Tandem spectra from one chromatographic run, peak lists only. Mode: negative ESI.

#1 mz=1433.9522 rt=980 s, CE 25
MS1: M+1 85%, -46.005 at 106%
LARGE at m/z 140.8250, 152.9958, 253.2190, 267.2350, 279.2345, 280.9731, 281.2505, 389.2102, 428.8579, 640.7520, 1433.9592.
SMALL at m/z 94.8980.

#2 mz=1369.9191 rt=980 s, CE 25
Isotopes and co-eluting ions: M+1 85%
LARGE at m/z 152.9952, 227.2028, 253.2182, 255.2329, 281.2494, 301.8997, 564.6661, 1006.4717, 1369.9182.

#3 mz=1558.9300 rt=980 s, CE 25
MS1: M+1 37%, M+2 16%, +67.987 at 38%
LARGE at m/z 79.7223, 85.1512, 238.8039, 253.2172, 281.2503, 305.8549, 860.4697, 863.9136, 1159.1218, 1261.5258, 1422.9612.

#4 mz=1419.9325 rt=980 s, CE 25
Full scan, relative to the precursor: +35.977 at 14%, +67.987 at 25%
LARGE at m/z 152.9962, 162.8339, 178.1021, 191.1800, 253.2188, 267.9669, 1419.9294.

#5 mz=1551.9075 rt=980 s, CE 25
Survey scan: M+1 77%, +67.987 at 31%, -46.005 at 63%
LARGE at m/z 80.8511, 148.0350, 197.0970, 231.3036, 267.2158, 277.2654, 366.9268, 371.2419, 412.9302, 436.9941, 772.4994, 1005.4356, 1549.4915.

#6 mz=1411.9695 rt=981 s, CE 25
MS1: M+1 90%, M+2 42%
LARGE at m/z 78.9582, 152.9955, 253.2181, 267.2335, 279.2338, 281.2497, 389.2122, 415.2258, 1411.9668.
SMALL at m/z 96.9688, 155.1730, 186.9936, 213.7909, 235.8028, 241.2193, 255.2340, 403.2291, 407.2224, 417.2437, 421.2424, 433.2368, 435.2514, 553.3779, 657.4575, 669.4489, 671.4703, 683.4675, 685.4821, 697.4861.

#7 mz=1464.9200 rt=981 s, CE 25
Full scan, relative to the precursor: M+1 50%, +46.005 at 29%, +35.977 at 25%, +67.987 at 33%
LARGE at m/z 78.9582, 152.9956, 216.0036, 253.2180, 267.2328, 279.2344, 281.2484, 301.9070, 348.7482, 415.2333, 1012.4194, 1197.5790, 1274.9021, 1308.4397, 1396.9211.

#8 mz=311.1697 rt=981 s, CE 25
LARGE at m/z 174.9559, 311.1697.
SMALL at m/z 146.9613, 176.1777, 184.8048, 215.8036, 223.0409, 241.0512, 267.0307.

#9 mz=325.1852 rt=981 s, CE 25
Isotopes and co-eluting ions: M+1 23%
LARGE at m/z 325.1852.
SMALL at m/z 115.0080, 214.9246, 217.2072.

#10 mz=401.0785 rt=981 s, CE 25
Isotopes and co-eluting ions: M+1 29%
LARGE at m/z 175.0835, 313.0997, 326.3791, 331.1105, 357.0884.

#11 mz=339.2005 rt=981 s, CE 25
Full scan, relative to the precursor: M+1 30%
LARGE at m/z 339.2009.
SMALL at m/z 116.1438, 301.9003.

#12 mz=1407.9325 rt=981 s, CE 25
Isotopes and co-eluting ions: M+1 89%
LARGE at m/z 228.9845, 251.8134, 327.3513, 328.3430, 350.1046, 713.4258, 1398.8246.

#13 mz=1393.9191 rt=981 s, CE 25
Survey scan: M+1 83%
LARGE at m/z 136.3711, 175.2497, 230.1687, 253.2164, 1030.3578.

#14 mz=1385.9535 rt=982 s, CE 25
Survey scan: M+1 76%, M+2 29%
LARGE at m/z 78.9581, 152.9954, 253.2180, 267.2338, 281.2500, 389.2115.
SMALL at m/z 152.8770, 173.0789, 175.8960, 231.9330, 241.2187, 279.2346, 303.9467, 363.4427, 403.2225, 404.1979, 407.2230, 657.4514, 671.4689, 1385.9348.

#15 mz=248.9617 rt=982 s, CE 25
LARGE at m/z 112.9849.
SMALL at m/z 99.9256, 115.9199, 197.0355.

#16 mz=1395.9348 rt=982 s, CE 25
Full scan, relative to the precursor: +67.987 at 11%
LARGE at m/z 152.9956, 253.2180, 255.2337, 281.2496, 1395.9270.
SMALL at m/z 78.9581, 227.2032, 279.2343, 389.2111, 391.2279, 397.1999, 417.2423, 801.4124, 803.4272, 829.4448, 831.4605.

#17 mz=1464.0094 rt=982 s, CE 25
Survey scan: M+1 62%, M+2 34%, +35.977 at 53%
LARGE at m/z 78.9581, 152.9955, 253.2177, 267.2337, 279.2349, 281.2491, 1395.9279.
SMALL at m/z 75.9385, 163.0688, 295.2658, 305.2489, 386.1262, 389.2107, 403.2312, 415.2284, 417.2431.

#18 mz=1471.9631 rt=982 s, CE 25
LARGE at m/z 152.9954, 234.9727, 253.2179, 279.2324, 281.2493, 737.1110, 1471.9657.
SMALL at m/z 98.9442, 198.7657, 208.9171, 248.9225.

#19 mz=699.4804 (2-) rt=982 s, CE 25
LARGE at m/z 253.2177, 281.2491, 389.2119.
SMALL at m/z 98.0640, 99.4737, 152.9957, 192.0836, 197.6999, 282.2551, 417.2451, 436.3114, 534.9492, 548.5612, 699.4894.

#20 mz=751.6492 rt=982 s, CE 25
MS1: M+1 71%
LARGE at m/z 77.6178, 89.8792, 296.5516, 301.9020, 328.4248.

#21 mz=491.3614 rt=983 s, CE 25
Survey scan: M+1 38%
LARGE at m/z 76.1175, 85.3988, 91.7138, 92.0056, 104.2138, 132.4190, 209.4670, 233.6891, 238.1712, 304.8688.

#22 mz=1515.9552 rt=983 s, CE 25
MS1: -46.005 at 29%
LARGE at m/z 152.9957, 253.2185, 279.2342, 281.2516, 415.2306, 829.4425, 1447.9622.
SMALL at m/z 171.3036, 204.5216, 340.5169, 1202.4575, 1251.3422.

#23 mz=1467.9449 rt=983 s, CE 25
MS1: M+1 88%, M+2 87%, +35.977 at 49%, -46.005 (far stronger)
LARGE at m/z 90.8808, 223.2226, 272.9430, 310.9570, 421.0206, 534.9886, 698.5533, 717.5084, 723.1637, 936.8619, 963.1989.

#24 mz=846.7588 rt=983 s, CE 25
LARGE at m/z 100.4555, 150.7018, 426.1156.

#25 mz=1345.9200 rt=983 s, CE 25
LARGE at m/z 149.6853, 253.2169, 400.0502.

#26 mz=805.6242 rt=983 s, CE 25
LARGE at m/z 79.0374, 179.8981, 255.2338, 256.2375, 281.2490, 282.2530, 351.7039, 745.5675.
SMALL at m/z 83.9537, 133.0083, 380.8408, 466.5432, 511.3095, 594.7403.

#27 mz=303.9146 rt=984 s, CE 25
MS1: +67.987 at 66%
LARGE at m/z 127.7692, 156.6074, 174.2399, 217.8530, 226.6250, 227.2178, 239.4503.

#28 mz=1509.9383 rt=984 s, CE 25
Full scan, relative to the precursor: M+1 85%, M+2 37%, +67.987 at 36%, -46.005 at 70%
LARGE at m/z 84.0329, 86.1478, 90.0654, 109.3032, 178.9348, 222.6403, 253.5145, 281.2509, 288.9218, 294.8669, 344.9481, 436.9930, 481.2343, 600.9733, 917.4363, 1509.9507.

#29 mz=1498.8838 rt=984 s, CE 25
LARGE at m/z 75.9008, 126.8581, 281.2489, 301.9011.

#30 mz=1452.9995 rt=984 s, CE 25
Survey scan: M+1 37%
LARGE at m/z 78.9582, 152.9956, 279.2337, 280.2363, 281.2495, 415.2267.
SMALL at m/z 96.9691, 253.2177, 254.2223, 282.2530, 389.2105, 416.2319, 417.2430, 418.2475, 432.3476, 433.2366, 697.4808, 698.4830, 1452.9999.

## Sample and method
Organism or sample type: Homo sapiens
Acquired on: ABI Sciex 6600 TripleTOF
Sample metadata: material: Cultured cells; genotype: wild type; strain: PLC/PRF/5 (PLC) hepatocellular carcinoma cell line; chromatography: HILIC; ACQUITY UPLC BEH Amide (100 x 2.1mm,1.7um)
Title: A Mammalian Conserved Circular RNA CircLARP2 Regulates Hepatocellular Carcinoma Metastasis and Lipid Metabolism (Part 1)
